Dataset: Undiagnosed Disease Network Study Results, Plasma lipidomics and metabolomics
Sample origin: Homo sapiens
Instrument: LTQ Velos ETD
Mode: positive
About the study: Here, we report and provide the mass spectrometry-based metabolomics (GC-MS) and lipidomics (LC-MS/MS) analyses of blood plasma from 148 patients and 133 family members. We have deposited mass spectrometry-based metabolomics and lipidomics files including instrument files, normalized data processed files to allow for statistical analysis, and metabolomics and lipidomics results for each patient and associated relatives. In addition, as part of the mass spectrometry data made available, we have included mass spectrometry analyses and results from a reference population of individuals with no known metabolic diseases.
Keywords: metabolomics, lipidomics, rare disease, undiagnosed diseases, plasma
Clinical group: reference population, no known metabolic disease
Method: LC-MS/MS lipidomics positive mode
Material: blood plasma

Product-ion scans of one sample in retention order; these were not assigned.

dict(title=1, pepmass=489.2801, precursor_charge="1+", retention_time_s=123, peak_list=[
    (471.327,100),
    (480.893,87),
    (472.288,69),
    (454.201,32),
    (429.333,21),
    (431.268,20),
    (359.228,18),
    (443.395,17),
    (470.430,17),
    (401.347,15),
    (453.311,14),
    (391.150,13),
    (301.206,12),
    (415.287,11),
    (297.248,10),
    (385.333,10),
    (270.309,9),
    (389.230,9)
])

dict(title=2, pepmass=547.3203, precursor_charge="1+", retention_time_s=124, peak_list=[
    (529.430,100),
    (530.330,81),
    (417.290,56),
    (528.800,49),
    (512.326,37),
    (487.352,35),
    (489.487,24),
    (459.368,22),
    (449.274,16),
    (501.462,14),
    (503.378,12),
    (511.502,11),
    (226.822,10),
    (484.399,10),
    (169.159,10),
    (313.277,9),
    (483.364,9),
    (386.814,9)
])

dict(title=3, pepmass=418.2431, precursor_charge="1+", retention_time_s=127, peak_list=[
    (401.238,100),
    (402.267,63),
    (383.286,16),
    (361.309,16),
    (359.304,14),
    (127.071,12),
    (275.186,11),
    (373.314,11),
    (384.229,9),
    (319.164,9),
    (317.071,9),
    (363.136,9),
    (99.058,9),
    (331.233,8),
    (321.161,8),
    (375.251,8),
    (251.091,7),
    (158.160,7)
])

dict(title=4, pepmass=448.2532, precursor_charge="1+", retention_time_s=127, peak_list=[
    (431.238,100),
    (318.202,41),
    (169.083,27),
    (430.329,27),
    (413.346,26),
    (99.036,16),
    (115.121,16),
    (109.096,13),
    (157.113,13),
    (371.307,12),
    (113.099,12),
    (123.089,11),
    (204.154,11),
    (397.317,11),
    (141.095,10),
    (385.207,10),
    (125.160,9),
    (403.356,9)
])

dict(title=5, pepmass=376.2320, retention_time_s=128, peak_list=[
    (359.184,100),
    (157.062,58),
    (99.058,46),
    (341.213,40),
    (358.372,25),
    (97.058,14),
    (113.078,12),
    (313.234,11),
    (123.042,11),
    (115.142,10),
    (169.138,10),
    (330.971,10),
    (299.222,9),
    (111.049,9),
    (109.141,7),
    (316.289,6),
    (171.119,6),
    (125.067,6)
])

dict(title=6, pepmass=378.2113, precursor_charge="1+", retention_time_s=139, peak_list=[
    (360.288,100),
    (361.188,91),
    (343.028,48),
    (157.145,45),
    (99.024,43),
    (115.144,37),
    (369.357,36),
    (101.099,34),
    (113.083,33),
    (97.082,29),
    (359.417,19),
    (123.118,19),
    (248.170,18),
    (315.203,18),
    (159.062,15),
    (333.272,14),
    (318.374,14),
    (169.049,12)
])

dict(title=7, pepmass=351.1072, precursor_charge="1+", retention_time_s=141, peak_list=[
    (171.120,100),
    (123.080,82),
    (155.046,65),
    (305.249,62),
    (333.247,57),
    (137.095,53),
    (135.115,50),
    (98.985,50),
    (124.085,48),
    (333.273,47),
    (95.085,46),
    (171.841,44),
    (294.027,44),
    (280.973,44),
    (188.931,43),
    (283.113,40),
    (131.854,40),
    (163.143,40)
])

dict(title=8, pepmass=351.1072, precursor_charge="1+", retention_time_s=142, peak_list=[
    (333.312,100),
    (291.221,14),
    (273.198,13),
    (293.213,13),
    (315.302,12),
    (305.021,11),
    (332.309,11),
    (123.122,9),
    (263.239,8),
    (309.376,7),
    (319.166,6),
    (255.277,6),
    (219.174,6),
    (289.350,6),
    (235.120,6),
    (237.182,5),
    (275.174,5),
    (193.188,4)
])

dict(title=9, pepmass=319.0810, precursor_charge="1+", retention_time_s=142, peak_list=[
    (302.145,100),
    (301.209,60),
    (157.159,13),
    (283.262,8),
    (99.136,8),
    (123.062,7),
    (300.258,7),
    (243.228,6),
    (169.215,5),
    (291.309,5),
    (277.230,5),
    (259.152,4),
    (177.072,4),
    (158.189,4),
    (287.114,3),
    (263.264,3),
    (255.273,3),
    (244.203,3)
])

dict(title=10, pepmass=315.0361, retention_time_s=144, peak_list=[
    (297.152,100),
    (287.169,55),
    (283.000,41),
    (255.142,12),
    (269.156,10),
    (296.348,6),
    (298.108,5),
    (279.343,3),
    (300.165,3),
    (187.155,3),
    (219.092,2)
])

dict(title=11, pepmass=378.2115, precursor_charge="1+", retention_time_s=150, peak_list=[
    (360.339,100),
    (361.235,97),
    (115.094,71),
    (99.137,64),
    (97.117,55),
    (248.243,51),
    (101.041,40),
    (113.056,36),
    (123.121,36),
    (157.105,35),
    (343.341,33),
    (111.085,24),
    (142.063,23),
    (346.318,23),
    (139.076,21),
    (85.079,18),
    (137.159,16),
    (359.417,15)
])

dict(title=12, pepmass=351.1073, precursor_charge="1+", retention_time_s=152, peak_list=[
    (333.290,100),
    (319.039,46),
    (293.139,46),
    (291.133,40),
    (273.220,40),
    (237.014,32),
    (123.073,29),
    (263.223,23),
    (315.234,16),
    (209.114,13),
    (179.086,12),
    (289.283,12),
    (137.015,11),
    (233.187,11),
    (255.152,10),
    (277.142,10),
    (207.095,9),
    (279.215,9)
])

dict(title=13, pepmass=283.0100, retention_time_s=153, peak_list=[
    (177.103,100),
    (133.062,96),
    (89.072,64),
    (265.176,41),
    (195.120,20),
    (239.263,15),
    (221.179,10),
    (123.052,7),
    (225.162,7),
    (237.239,6),
    (241.105,6),
    (223.167,5),
    (247.144,5),
    (209.106,5),
    (169.110,4),
    (229.179,3),
    (139.088,3),
    (263.978,3)
])

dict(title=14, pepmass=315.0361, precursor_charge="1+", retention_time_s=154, peak_list=[
    (282.970,100),
    (315.040,89),
    (297.139,19),
    (287.189,11),
    (219.126,7),
    (255.087,4)
])

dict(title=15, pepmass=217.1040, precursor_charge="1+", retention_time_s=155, peak_list=[
    (173.197,100),
    (199.106,99),
    (159.155,40),
    (176.053,36),
    (175.182,32),
    (189.198,26),
    (158.062,23),
    (155.127,22),
    (119.149,22),
    (109.124,18),
    (133.130,17),
    (183.194,11),
    (102.999,10),
    (139.158,9),
    (171.099,7),
    (143.098,6),
    (173.840,4),
    (167.061,4)
])

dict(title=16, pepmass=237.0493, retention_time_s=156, peak_list=[
    (219.109,100),
    (179.169,18),
    (177.175,17),
    (205.046,15),
    (191.136,11),
    (201.099,8),
    (118.957,7),
    (123.124,7),
    (163.182,6),
    (195.136,5),
    (209.161,4),
    (151.179,4),
    (159.197,4),
    (161.182,3),
    (219.892,3),
    (137.104,3),
    (107.099,3),
    (139.161,2)
])

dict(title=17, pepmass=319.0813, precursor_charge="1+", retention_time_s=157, peak_list=[
    (259.114,100),
    (227.068,45),
    (99.044,38),
    (205.084,37),
    (147.003,31),
    (273.029,30),
    (231.135,29),
    (205.043,27),
    (259.054,27),
    (275.109,20),
    (157.085,17),
    (123.080,15),
    (128.953,15),
    (199.036,14),
    (214.755,12),
    (312.239,12),
    (217.193,11),
    (133.084,11)
])

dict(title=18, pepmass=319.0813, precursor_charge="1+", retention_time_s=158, peak_list=[
    (301.138,100),
    (259.176,54),
    (302.228,45),
    (273.089,31),
    (261.176,27),
    (205.120,22),
    (237.113,18),
    (157.151,16),
    (231.233,14),
    (275.177,13),
    (227.208,13),
    (283.124,11),
    (291.103,10),
    (98.989,9),
    (145.004,9),
    (147.065,9),
    (191.134,9),
    (219.170,8)
])

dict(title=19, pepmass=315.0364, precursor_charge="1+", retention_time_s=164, peak_list=[
    (282.997,100),
    (297.125,87),
    (287.172,31),
    (298.285,20),
    (255.104,17),
    (233.120,12),
    (269.135,10),
    (271.112,8),
    (187.154,8),
    (219.069,7),
    (181.194,5),
    (257.151,5),
    (273.173,5),
    (167.032,4),
    (227.128,4),
    (211.117,4),
    (183.143,3),
    (283.849,3)
])

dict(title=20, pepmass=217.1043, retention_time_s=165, peak_list=[
    (173.115,100),
    (199.089,56),
    (189.151,28),
    (175.217,23),
    (159.148,16),
    (155.187,16),
    (161.061,13),
    (157.066,13),
    (200.028,11),
    (158.057,7),
    (147.116,6),
    (185.104,6),
    (171.068,5),
    (187.222,5),
    (135.152,5),
    (176.012,5),
    (145.081,3),
    (171.825,3)
])

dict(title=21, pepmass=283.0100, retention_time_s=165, peak_list=[
    (283.010,100),
    (133.086,7),
    (209.078,5),
    (177.112,2),
    (255.112,2),
    (195.099,2),
    (123.042,2),
    (241.096,2),
    (265.104,1),
    (265.143,1),
    (169.047,1),
    (223.093,1),
    (123.080,1),
    (225.111,1),
    (225.074,1),
    (104.992,1),
    (195.134,1),
    (153.052,1)
])

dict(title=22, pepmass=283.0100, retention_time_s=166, peak_list=[
    (265.181,100),
    (177.087,74),
    (133.059,62),
    (89.111,42),
    (209.081,34),
    (195.206,32),
    (223.140,23),
    (123.103,21),
    (225.193,21),
    (237.248,20),
    (239.170,13),
    (247.229,13),
    (221.172,11),
    (255.142,9),
    (139.050,9),
    (169.171,8),
    (266.230,7),
    (251.115,7)
])

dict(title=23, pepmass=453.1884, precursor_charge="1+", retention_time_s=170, peak_list=[
    (435.314,100),
    (393.217,96),
    (323.193,69),
    (365.187,64),
    (209.054,48),
    (267.072,33),
    (281.170,32),
    (295.076,29),
    (379.075,29),
    (395.222,29),
    (251.147,26),
    (339.164,25),
    (223.097,24),
    (265.202,24),
    (307.140,22),
    (353.215,20),
    (237.105,19),
    (321.132,19)
])

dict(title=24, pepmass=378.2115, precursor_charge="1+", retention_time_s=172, peak_list=[
    (360.251,100),
    (361.218,86),
    (99.062,61),
    (97.066,44),
    (157.125,41),
    (113.077,40),
    (115.127,40),
    (248.069,35),
    (123.090,34),
    (343.173,31),
    (111.106,29),
    (359.326,23),
    (290.158,23),
    (95.084,21),
    (141.088,21),
    (319.128,19),
    (137.100,16),
    (346.207,15)
])

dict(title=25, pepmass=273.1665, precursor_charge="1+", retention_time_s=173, peak_list=[
    (255.205,100),
    (256.199,44),
    (227.166,20),
    (215.202,16),
    (245.137,16),
    (213.155,15),
    (231.170,13),
    (155.172,8),
    (171.115,7),
    (217.192,7),
    (203.151,7),
    (185.206,7),
    (145.048,7),
    (161.181,6),
    (189.124,5),
    (209.146,5),
    (187.221,4),
    (165.161,4)
])

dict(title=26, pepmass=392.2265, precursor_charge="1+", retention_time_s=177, peak_list=[
    (375.119,100),
    (374.248,63),
    (357.139,36),
    (113.116,29),
    (157.025,28),
    (204.120,26),
    (99.057,24),
    (329.210,22),
    (373.316,21),
    (97.055,18),
    (203.087,18),
    (123.056,15),
    (169.027,13),
    (356.391,12),
    (341.267,12),
    (111.095,12),
    (148.936,11),
    (262.193,10)
])

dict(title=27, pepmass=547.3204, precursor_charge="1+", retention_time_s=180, peak_list=[
    (529.366,100),
    (530.263,71),
    (547.325,52),
    (417.206,30),
    (528.585,24),
    (515.286,20),
    (512.244,18),
    (487.254,15),
    (511.334,14),
    (503.342,11),
    (489.344,11),
    (501.386,10),
    (459.404,10),
    (449.109,9),
    (473.306,8),
    (471.414,8),
    (470.261,8),
    (343.117,7)
])

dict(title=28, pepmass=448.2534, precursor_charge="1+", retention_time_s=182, peak_list=[
    (431.305,100),
    (413.213,37),
    (430.345,34),
    (318.199,30),
    (169.096,28),
    (99.130,16),
    (115.138,14),
    (157.112,12),
    (385.276,12),
    (371.305,12),
    (429.425,11),
    (113.077,10),
    (111.146,10),
    (403.328,9),
    (125.072,9),
    (109.095,9),
    (381.244,9),
    (187.166,8)
])

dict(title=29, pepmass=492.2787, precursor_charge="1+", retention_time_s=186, peak_list=[
    (474.372,100),
    (475.242,75),
    (492.285,63),
    (362.205,46),
    (432.268,37),
    (457.277,33),
    (473.291,29),
    (157.070,21),
    (123.019,21),
    (111.043,14),
    (415.251,13),
    (113.111,12),
    (139.073,12),
    (141.091,10),
    (137.083,10),
    (425.355,10),
    (439.281,9),
    (447.410,9)
])

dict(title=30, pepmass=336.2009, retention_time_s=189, peak_list=[
    (318.136,100),
    (319.145,42),
    (277.092,41),
    (301.209,14),
    (278.229,12),
    (113.089,8),
    (300.208,8),
    (290.344,8),
    (131.060,8),
    (111.094,7),
    (308.105,7),
    (247.255,6),
    (218.246,6),
    (285.083,6),
    (273.221,6),
    (157.133,6),
    (95.104,6),
    (222.222,5)
])
